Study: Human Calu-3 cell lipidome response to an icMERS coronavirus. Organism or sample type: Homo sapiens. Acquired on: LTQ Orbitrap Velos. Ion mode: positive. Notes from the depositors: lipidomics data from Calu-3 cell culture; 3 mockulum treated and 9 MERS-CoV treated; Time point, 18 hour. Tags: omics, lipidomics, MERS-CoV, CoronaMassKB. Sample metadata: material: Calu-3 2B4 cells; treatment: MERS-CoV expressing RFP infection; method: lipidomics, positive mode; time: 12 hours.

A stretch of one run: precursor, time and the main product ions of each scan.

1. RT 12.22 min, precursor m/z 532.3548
• 375.172 → 100
• 431.234 → 88
• 487.297 → 28
• 532.354 → 5
• 128.953 → 4
• 319.109 → 4
• 277.217 → 3

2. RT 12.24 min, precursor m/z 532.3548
• 487.315 → 100
• 431.333 → 25
• 515.466 → 10
• 430.683 → 3

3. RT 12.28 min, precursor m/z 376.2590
• 320.126 → 100
• 318.234 → 49
• 319.183 → 23
• 358.193 → 14
• 321.067 → 13
• 302.282 → 11
• 293.217 → 10
• 292.199 → 6
• 264.066 → 6
• 226.030 → 5
• 234.996 → 5
• 359.357 → 5
• 263.157 → 4
• 357.284 → 4
• 340.315 → 4
• 306.214 → 4
• 294.305 → 4
• 316.371 → 3
• 209.243 → 3

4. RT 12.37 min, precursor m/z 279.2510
• 262.217 → 100
• 244.175 → 49
• 261.212 → 45
• 204.996 → 14
• 243.199 → 12
• 163.093 → 6
• 127.028 → 6
• 148.998 → 6
• 165.086 → 5
• 178.116 → 5
• 151.062 → 5
• 223.178 → 4
• 135.056 → 4
• 209.256 → 4
• 164.090 → 4
• 195.118 → 4
• 233.295 → 4
• 177.174 → 4
• 147.011 → 4
• 137.037 → 3
• 95.099 → 3
• 169.142 → 3

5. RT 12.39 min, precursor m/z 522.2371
• 449.268 → 100
• 504.313 → 68
• 337.374 → 29
• 505.295 → 24
• 478.119 → 21
• 466.366 → 18
• 350.260 → 15
• 318.302 → 14
• 462.380 → 13
• 311.320 → 13
• 424.468 → 11
• 250.094 → 11
• 446.460 → 10
• 177.110 → 9
• 448.398 → 9
• 242.244 → 8
• 286.114 → 8
• 451.373 → 7
• 438.324 → 6
• 243.233 → 6
• 186.939 → 6
• 278.310 → 6
• 480.439 → 5
• 487.429 → 5
• 513.518 → 5
• 394.120 → 5
• 417.492 → 5
• 467.373 → 5
• 440.198 → 5
• 136.159 → 4
• 435.445 → 4
• 437.204 → 4
• 490.777 → 4
• 351.415 → 3
• 506.839 → 3
• 110.948 → 3

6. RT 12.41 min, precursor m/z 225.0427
• 208.242 → 100
• 207.127 → 87
• 190.112 → 34
• 123.032 → 30
• 179.230 → 27
• 189.229 → 20
• 151.195 → 18
• 105.033 → 18
• 209.068 → 15
• 165.152 → 13
• 137.108 → 13
• 141.026 → 9
• 127.065 → 8
• 97.038 → 6
• 136.036 → 6
• 183.149 → 6
• 168.185 → 5
• 155.097 → 5
• 129.128 → 4
• 96.106 → 4
• 138.966 → 3
• 98.102 → 3
• 169.198 → 3

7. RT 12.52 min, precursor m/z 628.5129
• 516.495 → 100
• 489.468 → 12
• 517.532 → 11
• 515.502 → 7
• 611.553 → 4
• 341.351 → 4
• 474.499 → 4
• 377.423 → 3

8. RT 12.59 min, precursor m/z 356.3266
• 318.300 → 100
• 339.382 → 74
• 234.215 → 59
• 233.196 → 34
• 321.385 → 25
• 319.335 → 18
• 256.216 → 17
• 176.007 → 14
• 153.051 → 14
• 311.317 → 13
• 303.168 → 13
• 322.223 → 13
• 292.308 → 12
• 268.259 → 12
• 341.107 → 10
• 320.375 → 9
• 248.257 → 8
• 310.033 → 8
• 282.287 → 8
• 342.196 → 7
• 298.249 → 6
• 279.341 → 6
• 199.125 → 5
• 128.910 → 5
• 326.071 → 5
• 161.181 → 5
• 182.929 → 4
• 251.249 → 4
• 225.282 → 4
• 299.373 → 4
• 330.912 → 3
• 295.293 → 3
• 135.165 → 3

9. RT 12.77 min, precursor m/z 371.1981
• 315.135 → 100
• 195.036 → 25
• 371.197 → 23
• 231.078 → 5
• 175.015 → 5
• 259.073 → 4
• 268.263 → 3

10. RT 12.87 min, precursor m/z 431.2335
• 375.172 → 100
• 319.109 → 54
• 98.984 → 17
• 263.047 → 9
• 133.983 → 6
• 208.953 → 4

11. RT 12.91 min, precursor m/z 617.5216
• 320.197 → 100
• 532.313 → 20
• 600.464 → 17
• 599.502 → 16
• 559.408 → 12
• 557.163 → 6
• 545.476 → 5
• 533.325 → 4
• 300.164 → 4
• 582.737 → 4
• 488.534 → 4
• 604.362 → 4
• 563.504 → 3
• 291.175 → 3
• 608.042 → 3
• 294.961 → 3
• 573.852 → 3

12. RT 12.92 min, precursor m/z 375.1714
• 319.109 → 100
• 375.172 → 97
• 263.047 → 26

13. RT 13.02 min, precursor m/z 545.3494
• 527.425 → 100
• 528.417 → 71
• 485.280 → 32
• 510.688 → 31
• 457.377 → 27
• 487.389 → 26
• 460.342 → 22
• 461.273 → 20
• 509.420 → 20
• 409.397 → 17
• 320.318 → 15
• 443.250 → 15
• 248.202 → 15
• 442.418 → 14
• 484.343 → 14
• 301.262 → 13
• 463.472 → 13
• 429.503 → 12
• 166.998 → 11
• 537.651 → 10
• 473.463 → 10
• 501.310 → 9
• 471.507 → 9
• 417.506 → 8
• 414.400 → 8
• 419.202 → 7
• 465.517 → 7
• 363.223 → 7
• 284.891 → 6
• 503.536 → 6
• 206.057 → 6
• 123.071 → 6
• 175.035 → 5
• 433.251 → 5
• 499.439 → 5
• 318.252 → 5

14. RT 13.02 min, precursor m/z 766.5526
• 375.172 → 100
• 431.234 → 66
• 487.297 → 16
• 668.472 → 7
• 319.110 → 3

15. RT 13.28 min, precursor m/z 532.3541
• 375.172 → 100
• 431.234 → 86
• 487.297 → 32
• 532.354 → 5
• 319.109 → 3

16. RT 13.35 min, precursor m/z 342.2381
• 324.263 → 100
• 297.342 → 69
• 340.275 → 29
• 306.362 → 22
• 296.293 → 20
• 282.249 → 16
• 325.180 → 14
• 222.140 → 13
• 310.277 → 12
• 223.263 → 12
• 257.012 → 11
• 238.054 → 8
• 242.276 → 7
• 286.339 → 7
• 220.878 → 6
• 245.084 → 6
• 214.180 → 6
• 298.226 → 6
• 248.101 → 6
• 322.954 → 6
• 216.195 → 6
• 280.209 → 5
• 264.196 → 5
• 271.283 → 5
• 127.068 → 5
• 283.230 → 4
• 300.774 → 4
• 300.161 → 4
• 252.151 → 4
• 104.970 → 4
• 187.230 → 4
• 142.181 → 4
• 316.095 → 4
• 190.119 → 3
• 281.178 → 3
• 279.303 → 3

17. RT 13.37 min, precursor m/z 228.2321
• 211.147 → 100
• 186.184 → 65
• 192.223 → 56
• 175.061 → 46
• 170.126 → 24
• 200.185 → 22
• 183.227 → 20
• 193.172 → 20
• 140.040 → 13
• 190.242 → 12
• 165.073 → 12
• 171.087 → 11
• 212.061 → 11
• 130.146 → 10
• 173.182 → 10
• 88.080 → 9
• 128.067 → 9
• 110.964 → 5
• 86.122 → 5
• 166.211 → 4
• 126.141 → 4

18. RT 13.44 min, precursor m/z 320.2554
• 302.199 → 100
• 303.242 → 63
• 264.070 → 53
• 285.280 → 25
• 266.272 → 24
• 208.133 → 14
• 220.187 → 11
• 235.086 → 10
• 260.279 → 10
• 249.279 → 7
• 274.256 → 6
• 261.193 → 6
• 208.937 → 6
• 288.203 → 5
• 150.127 → 5
• 296.831 → 5
• 180.043 → 4
• 251.105 → 4
• 247.076 → 4
• 316.114 → 4
• 301.328 → 3
• 159.114 → 3
• 224.188 → 3

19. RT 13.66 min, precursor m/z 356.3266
• 318.239 → 100
• 286.010 → 30
• 320.254 → 28
• 124.996 → 20
• 129.888 → 19
• 174.076 → 15

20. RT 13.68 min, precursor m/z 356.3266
• 338.260 → 100
• 318.307 → 93
• 339.408 → 66
• 234.202 → 56
• 313.172 → 31
• 329.262 → 30
• 306.838 → 24
• 297.202 → 22
• 311.387 → 21
• 292.311 → 18
• 187.162 → 12
• 315.363 → 12
• 96.987 → 10
• 272.828 → 10
• 136.042 → 10
• 341.129 → 9
• 279.248 → 9
• 270.853 → 8
• 265.042 → 8
• 227.013 → 8
• 243.154 → 8
• 129.002 → 7
• 195.221 → 7
• 286.860 → 7
• 327.080 → 7
• 300.258 → 7
• 251.163 → 6
• 144.900 → 6
• 169.145 → 6
• 233.226 → 5
• 293.362 → 5
• 237.199 → 4
• 283.194 → 4
• 200.025 → 4
• 219.249 → 4
• 325.377 → 4

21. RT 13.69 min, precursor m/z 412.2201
• 355.150 → 100
• 356.158 → 50
• 412.220 → 20
• 313.152 → 17
• 257.089 → 6
• 298.080 → 4

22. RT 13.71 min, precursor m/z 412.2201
• 356.202 → 100
• 355.211 → 34
• 369.349 → 13
• 357.298 → 9
• 313.243 → 7
• 394.457 → 4
• 395.390 → 3

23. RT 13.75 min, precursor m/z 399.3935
• 199.073 → 100
• 299.162 → 38
• 143.010 → 11
• 101.096 → 11
• 200.201 → 10
• 98.984 → 3

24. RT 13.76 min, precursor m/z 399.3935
• 299.154 → 100
• 200.151 → 31
• 199.006 → 16

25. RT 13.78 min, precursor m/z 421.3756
• 376.260 → 100
• 321.143 → 41
• 146.982 → 22
• 221.054 → 10
• 382.231 → 7
• 375.231 → 6
• 364.220 → 5
• 340.220 → 5
• 318.211 → 4

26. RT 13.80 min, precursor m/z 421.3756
• 376.293 → 100
• 222.210 → 49
• 403.314 → 47
• 336.332 → 12
• 404.335 → 10
• 361.282 → 10
• 343.278 → 7
• 377.162 → 5
• 363.154 → 5
• 321.216 → 4
• 385.207 → 4
• 349.362 → 4
• 262.124 → 3
• 334.341 → 3
• 340.234 → 3
• 375.296 → 3

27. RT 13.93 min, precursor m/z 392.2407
• 308.195 → 100
• 374.243 → 53
• 307.184 → 43
• 306.181 → 14
• 290.182 → 11
• 289.179 → 4
• 364.250 → 3

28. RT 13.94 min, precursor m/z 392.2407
• 374.314 → 100
• 308.250 → 38
• 290.223 → 11
• 307.226 → 11
• 309.190 → 3

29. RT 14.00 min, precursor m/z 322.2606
• 305.345 → 100
• 304.330 → 85
• 287.253 → 22
• 276.136 → 21
• 280.316 → 15
• 165.059 → 14
• 238.273 → 11
• 247.175 → 11
• 220.241 → 8
• 264.307 → 8
• 306.257 → 8
• 239.116 → 8
• 245.192 → 7
• 162.105 → 7
• 260.171 → 7
• 178.118 → 7
• 279.206 → 7
• 164.175 → 6
• 200.181 → 6
• 277.315 → 6
• 282.086 → 6
• 194.210 → 6
• 290.313 → 6
• 251.987 → 5
• 250.232 → 5
• 212.254 → 4
• 169.044 → 4
• 224.247 → 4
• 249.255 → 4
• 123.130 → 4
• 253.198 → 3
• 291.200 → 3

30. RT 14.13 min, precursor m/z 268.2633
• 251.148 → 100
• 233.209 → 80
• 137.049 → 17
• 123.058 → 16
• 127.083 → 15
• 207.117 → 13
• 197.157 → 12
• 165.212 → 11
• 179.230 → 11
• 99.082 → 9
• 95.047 → 7
• 225.196 → 7
• 252.213 → 7
• 234.204 → 7
• 191.221 → 6
• 149.091 → 5
• 161.127 → 5
• 157.098 → 5
• 223.249 → 5
• 177.185 → 4
• 209.216 → 4
• 135.017 → 4
• 193.231 → 4
• 151.151 → 4
• 237.212 → 4
• 205.168 → 3
• 185.068 → 3
• 167.095 → 3
